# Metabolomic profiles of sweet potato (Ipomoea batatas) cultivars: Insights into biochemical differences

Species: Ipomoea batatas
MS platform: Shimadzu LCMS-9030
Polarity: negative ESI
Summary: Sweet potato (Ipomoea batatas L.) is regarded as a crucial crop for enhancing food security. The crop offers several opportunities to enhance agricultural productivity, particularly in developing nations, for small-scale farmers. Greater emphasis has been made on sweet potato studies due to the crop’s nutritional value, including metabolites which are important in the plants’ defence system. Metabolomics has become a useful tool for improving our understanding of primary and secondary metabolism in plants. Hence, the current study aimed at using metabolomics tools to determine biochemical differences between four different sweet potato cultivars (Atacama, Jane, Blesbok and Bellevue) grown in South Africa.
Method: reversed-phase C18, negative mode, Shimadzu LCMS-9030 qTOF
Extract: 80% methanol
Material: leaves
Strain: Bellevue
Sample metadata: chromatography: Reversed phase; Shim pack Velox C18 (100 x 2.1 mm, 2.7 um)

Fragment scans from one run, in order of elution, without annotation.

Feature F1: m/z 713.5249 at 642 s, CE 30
279.2331 100.0;
283.2660 26.0

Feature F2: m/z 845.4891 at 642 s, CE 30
100.9330 37.9;
130.9419 100.0

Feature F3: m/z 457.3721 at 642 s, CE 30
313.2613 9.0;
385.3149 100.0;
457.3727 33.0

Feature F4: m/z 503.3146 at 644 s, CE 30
335.2958 100.0

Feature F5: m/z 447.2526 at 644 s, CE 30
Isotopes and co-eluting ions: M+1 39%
279.2317 100.0

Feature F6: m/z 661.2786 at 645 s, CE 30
152.9947 100.0;
171.0058 58.0;
433.2403 26.4

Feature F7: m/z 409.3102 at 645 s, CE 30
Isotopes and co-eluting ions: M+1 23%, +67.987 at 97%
106.3966 7.5;
409.3122 100.0

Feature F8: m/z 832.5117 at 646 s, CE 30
255.2353 8.5;
832.5092 100.0

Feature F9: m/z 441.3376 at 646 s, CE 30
163.0402 42.6;
441.3358 100.0

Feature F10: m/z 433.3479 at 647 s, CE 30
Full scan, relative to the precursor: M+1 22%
183.2961 14.2;
433.3459 100.0

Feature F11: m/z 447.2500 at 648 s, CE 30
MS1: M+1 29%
135.7959 4.1;
194.2849 3.6;
201.9327 6.7;
279.2328 100.0

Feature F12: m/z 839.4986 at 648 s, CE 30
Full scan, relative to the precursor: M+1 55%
839.5009 100.0

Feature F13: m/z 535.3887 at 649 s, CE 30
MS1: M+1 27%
489.3842 100.0

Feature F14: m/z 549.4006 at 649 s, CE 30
443.6115 100.0

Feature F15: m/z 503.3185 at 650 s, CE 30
335.2954 100.0

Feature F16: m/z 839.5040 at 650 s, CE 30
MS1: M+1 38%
839.5001 100.0

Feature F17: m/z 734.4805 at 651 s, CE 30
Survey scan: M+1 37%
277.2172 100.0

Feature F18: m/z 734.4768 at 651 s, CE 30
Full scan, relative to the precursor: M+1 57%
277.2171 100.0;
734.4786 32.8

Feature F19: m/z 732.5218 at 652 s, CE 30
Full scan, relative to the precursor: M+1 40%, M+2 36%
138.8853 100.0

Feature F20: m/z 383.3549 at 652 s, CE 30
337.3469 100.0;
383.3557 30.6

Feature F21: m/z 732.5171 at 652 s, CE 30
149.0135 100.0

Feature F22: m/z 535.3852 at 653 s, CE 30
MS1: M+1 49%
489.3782 100.0

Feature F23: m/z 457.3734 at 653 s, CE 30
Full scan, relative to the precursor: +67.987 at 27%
313.2563 9.9;
385.3155 100.0;
457.3701 30.7

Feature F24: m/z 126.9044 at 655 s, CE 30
126.9038 100.0

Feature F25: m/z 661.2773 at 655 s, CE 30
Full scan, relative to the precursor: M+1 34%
152.9954 100.0;
171.0056 74.3;
433.2362 53.2;
576.7445 9.4;
661.2741 28.2

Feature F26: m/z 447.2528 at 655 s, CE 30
279.2322 100.0

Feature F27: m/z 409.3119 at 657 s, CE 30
124.2999 5.3;
409.3129 100.0

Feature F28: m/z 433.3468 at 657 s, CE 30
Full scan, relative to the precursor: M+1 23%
152.9958 54.6;
433.3457 100.0

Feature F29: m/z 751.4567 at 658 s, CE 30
277.2176 100.0;
683.4668 72.3

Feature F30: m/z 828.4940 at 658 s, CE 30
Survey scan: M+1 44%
100.9329 40.1;
130.9431 100.0
